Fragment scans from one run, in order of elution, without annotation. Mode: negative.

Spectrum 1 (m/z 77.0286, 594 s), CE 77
minor at m/z 58.1768 61.4750 63.5517 75.2814.
major at m/z 77.0287.

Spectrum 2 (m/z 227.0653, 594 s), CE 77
moderate at m/z 109.0416 128.0373.
major at m/z 127.0518 145.0620.

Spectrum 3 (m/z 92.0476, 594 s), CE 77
minor at m/z 89.0301.
moderate at m/z 65.0146.
major at m/z 92.0476.

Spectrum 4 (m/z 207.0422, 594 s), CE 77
minor at m/z 73.3424.
moderate at m/z 86.9688 108.2651 145.2214 151.7690.
major at m/z 61.9884.

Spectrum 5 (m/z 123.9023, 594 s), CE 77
minor at m/z 61.0233 92.9117.
major at m/z 123.9024.

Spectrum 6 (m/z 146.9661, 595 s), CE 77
minor at m/z 45.9935.
major at m/z 61.9885.

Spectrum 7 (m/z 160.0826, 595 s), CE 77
minor at m/z 70.0403 74.0159 84.0518 85.0597 113.0738 137.9539.
moderate at m/z 115.0895 143.0560.
major at m/z 98.0629 160.0825.

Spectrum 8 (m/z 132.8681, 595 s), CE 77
minor at m/z 42.5771 53.0963 65.4780 87.9135.
major at m/z 132.8682.

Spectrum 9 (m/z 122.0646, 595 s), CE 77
moderate at m/z 41.9916 69.0463 99.0867 122.0646.
major at m/z 61.9887 76.0315.

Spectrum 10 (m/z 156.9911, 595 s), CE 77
minor at m/z 58.0501 74.0524 83.8862.
major at m/z 59.0140.

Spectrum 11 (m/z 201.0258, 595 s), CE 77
minor at m/z 157.0363 201.0254.
major at m/z 59.0140.

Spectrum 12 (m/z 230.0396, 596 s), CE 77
minor at m/z 84.7900 103.7778 111.7392.
moderate at m/z 145.0623.
major at m/z 61.9885.

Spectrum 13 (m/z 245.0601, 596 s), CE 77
moderate at m/z 199.1809 199.9080.
major at m/z 61.9883 160.0827.

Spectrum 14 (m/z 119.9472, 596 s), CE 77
minor at m/z 81.2550 92.8138.
major at m/z 61.9885.

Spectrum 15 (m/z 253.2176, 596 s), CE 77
moderate at m/z 64.3326.
major at m/z 253.2175.

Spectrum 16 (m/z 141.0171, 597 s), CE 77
major at m/z 59.0139.

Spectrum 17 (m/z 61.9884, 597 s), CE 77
minor at m/z 45.9935.
major at m/z 61.9885.

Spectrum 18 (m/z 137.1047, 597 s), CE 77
minor at m/z 55.1506 58.8673 63.6666 93.0465 107.7639 135.3857.
major at m/z 137.1048.

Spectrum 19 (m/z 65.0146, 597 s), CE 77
minor at m/z 40.9800.
major at m/z 65.0146.

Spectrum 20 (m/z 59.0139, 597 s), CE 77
moderate at m/z 44.9407.
major at m/z 59.0140.

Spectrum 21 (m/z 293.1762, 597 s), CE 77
moderate at m/z 89.9643 122.1569.
major at m/z 220.1481 221.1555 236.1054.

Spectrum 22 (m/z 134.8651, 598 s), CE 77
minor at m/z 46.9301 55.9150 122.1551.
major at m/z 134.8658.

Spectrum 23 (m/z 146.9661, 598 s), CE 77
minor at m/z 45.9935.
major at m/z 61.9885.

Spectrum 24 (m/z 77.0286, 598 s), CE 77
minor at m/z 46.3544 52.8664 66.0724.
major at m/z 77.0286.

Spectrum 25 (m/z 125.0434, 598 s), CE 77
minor at m/z 42.4861 80.0116.
major at m/z 59.0140.

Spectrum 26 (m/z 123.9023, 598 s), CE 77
minor at m/z 42.5610 48.2055 67.6195.
moderate at m/z 59.0141.
major at m/z 123.9022.

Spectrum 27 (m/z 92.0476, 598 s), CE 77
moderate at m/z 65.0147 88.9264.
major at m/z 92.0478.

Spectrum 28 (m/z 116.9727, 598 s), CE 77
major at m/z 40.5698 71.0506 90.8390 99.9262.

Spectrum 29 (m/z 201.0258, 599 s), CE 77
minor at m/z 157.0363 201.0261.
major at m/z 59.0139.

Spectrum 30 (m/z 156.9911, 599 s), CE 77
minor at m/z 73.0478 126.0204.
major at m/z 59.0139.

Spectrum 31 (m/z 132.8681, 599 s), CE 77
minor at m/z 57.6583 76.9888.
major at m/z 132.8681.

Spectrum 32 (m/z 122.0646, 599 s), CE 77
moderate at m/z 89.9299 105.8563 122.0646.
major at m/z 61.9884 76.0317.

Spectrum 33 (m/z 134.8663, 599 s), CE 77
minor at m/z 43.2315 43.3323 58.4842 64.8486 65.3994 67.0428 83.2605 95.7531 124.2998.
major at m/z 134.8657.

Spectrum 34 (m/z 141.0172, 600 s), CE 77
major at m/z 59.0140.

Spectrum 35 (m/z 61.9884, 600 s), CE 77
minor at m/z 45.9936.
major at m/z 61.9885.

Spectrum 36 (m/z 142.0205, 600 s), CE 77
minor at m/z 56.9985 68.9011.
major at m/z 59.0140 60.0173.

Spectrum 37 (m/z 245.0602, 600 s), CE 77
minor at m/z 57.4742 73.4171 85.9143 176.7670.
major at m/z 61.9886 160.0825.

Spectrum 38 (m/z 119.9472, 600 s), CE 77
minor at m/z 51.0289 55.9222.
major at m/z 61.9885.

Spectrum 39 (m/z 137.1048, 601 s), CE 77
minor at m/z 42.4597 45.8354.
moderate at m/z 76.9701.
major at m/z 137.1048.

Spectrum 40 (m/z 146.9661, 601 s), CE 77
minor at m/z 45.9936.
major at m/z 61.9885.

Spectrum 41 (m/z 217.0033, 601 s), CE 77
minor at m/z 108.9326 126.3366 205.4574.
major at m/z 59.0140 174.9932.

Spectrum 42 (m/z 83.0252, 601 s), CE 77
moderate at m/z 41.0146.
major at m/z 83.0252.

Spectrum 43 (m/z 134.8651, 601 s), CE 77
minor at m/z 62.4727 75.8460 92.6887.
major at m/z 134.8656.

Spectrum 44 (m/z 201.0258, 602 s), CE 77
minor at m/z 58.0752 157.0365 201.0254.
major at m/z 59.0140.

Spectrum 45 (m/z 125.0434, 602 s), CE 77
minor at m/z 41.4080 57.1564.
major at m/z 59.0140.

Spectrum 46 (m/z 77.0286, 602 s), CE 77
minor at m/z 57.0121.
major at m/z 77.0285.

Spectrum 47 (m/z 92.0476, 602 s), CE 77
minor at m/z 85.0875.
moderate at m/z 65.0147.
major at m/z 92.0475.

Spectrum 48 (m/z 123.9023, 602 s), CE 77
minor at m/z 43.4328 44.2427 77.8257.
moderate at m/z 59.0141.
major at m/z 123.9022.

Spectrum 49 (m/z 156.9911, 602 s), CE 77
minor at m/z 47.7614 81.0671 121.5775.
major at m/z 59.0140.

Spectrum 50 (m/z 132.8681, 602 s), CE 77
minor at m/z 46.9138 52.0104 75.9753.
major at m/z 132.8681.

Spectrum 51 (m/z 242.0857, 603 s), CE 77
moderate at m/z 90.0182 196.8707 230.9141.
major at m/z 143.0565 160.0827.

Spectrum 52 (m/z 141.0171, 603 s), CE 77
major at m/z 59.0140.

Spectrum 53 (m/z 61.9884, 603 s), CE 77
minor at m/z 45.9935.
major at m/z 61.9885.

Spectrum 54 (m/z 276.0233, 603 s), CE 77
major at m/z 57.0678 168.9932 171.0091 229.0164.

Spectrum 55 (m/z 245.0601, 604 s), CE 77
minor at m/z 66.0343 98.0630 169.1328.
major at m/z 61.9886 160.0827.

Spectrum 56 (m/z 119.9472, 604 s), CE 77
minor at m/z 108.9281.
major at m/z 61.9885.

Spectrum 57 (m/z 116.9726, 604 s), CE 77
moderate at m/z 42.2041 48.2198 51.7049 59.0140 94.4891 98.5948.
major at m/z 99.9263.

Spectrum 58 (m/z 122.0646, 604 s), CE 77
moderate at m/z 40.9968.
major at m/z 61.9884 76.0316.

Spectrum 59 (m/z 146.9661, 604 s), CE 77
minor at m/z 45.9935.
major at m/z 61.9885.

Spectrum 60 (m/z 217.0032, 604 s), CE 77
minor at m/z 50.8700 58.5071 63.2903 83.3181 87.6007 217.0022.
moderate at m/z 174.9925.
major at m/z 59.0140.

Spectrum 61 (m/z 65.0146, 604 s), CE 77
minor at m/z 54.8595.
major at m/z 65.0146.

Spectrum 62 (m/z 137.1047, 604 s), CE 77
minor at m/z 41.0385 74.2471 86.3668 94.5830.
major at m/z 137.1049.

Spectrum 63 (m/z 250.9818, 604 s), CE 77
major at m/z 58.9340 75.9873 96.1114 135.0404.

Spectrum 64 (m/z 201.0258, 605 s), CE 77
minor at m/z 157.0360 201.0261.
major at m/z 59.0139.

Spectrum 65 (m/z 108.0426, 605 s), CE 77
minor at m/z 82.8173.
major at m/z 77.0287 108.0426.

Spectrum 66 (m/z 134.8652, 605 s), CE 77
minor at m/z 108.8917 117.0622.
major at m/z 134.8657.

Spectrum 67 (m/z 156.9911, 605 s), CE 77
minor at m/z 71.6842 83.7378 100.6753.
major at m/z 59.0139.

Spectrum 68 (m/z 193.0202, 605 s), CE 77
minor at m/z 45.9936 77.0287.
moderate at m/z 108.0429.
major at m/z 61.9885.

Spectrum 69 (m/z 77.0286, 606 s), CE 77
minor at m/z 65.4006 70.8199.
major at m/z 77.0286.

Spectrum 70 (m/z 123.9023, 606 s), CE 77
minor at m/z 63.5016 75.3322 76.8872 91.8249 92.9227.
major at m/z 123.9024.

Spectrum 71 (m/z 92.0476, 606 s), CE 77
moderate at m/z 43.0091 59.9854 65.0148.
major at m/z 92.0477.

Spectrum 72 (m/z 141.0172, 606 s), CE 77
major at m/z 59.0140.

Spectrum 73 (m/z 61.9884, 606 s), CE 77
minor at m/z 45.9935.
major at m/z 61.9885.

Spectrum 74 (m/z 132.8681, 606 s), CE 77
minor at m/z 45.2228 62.7683 83.0732.
major at m/z 132.8682.

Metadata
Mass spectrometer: Thermo Orbitrap Exploris 240
Run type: pooled QC
Run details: material: Bacterial cells
Title: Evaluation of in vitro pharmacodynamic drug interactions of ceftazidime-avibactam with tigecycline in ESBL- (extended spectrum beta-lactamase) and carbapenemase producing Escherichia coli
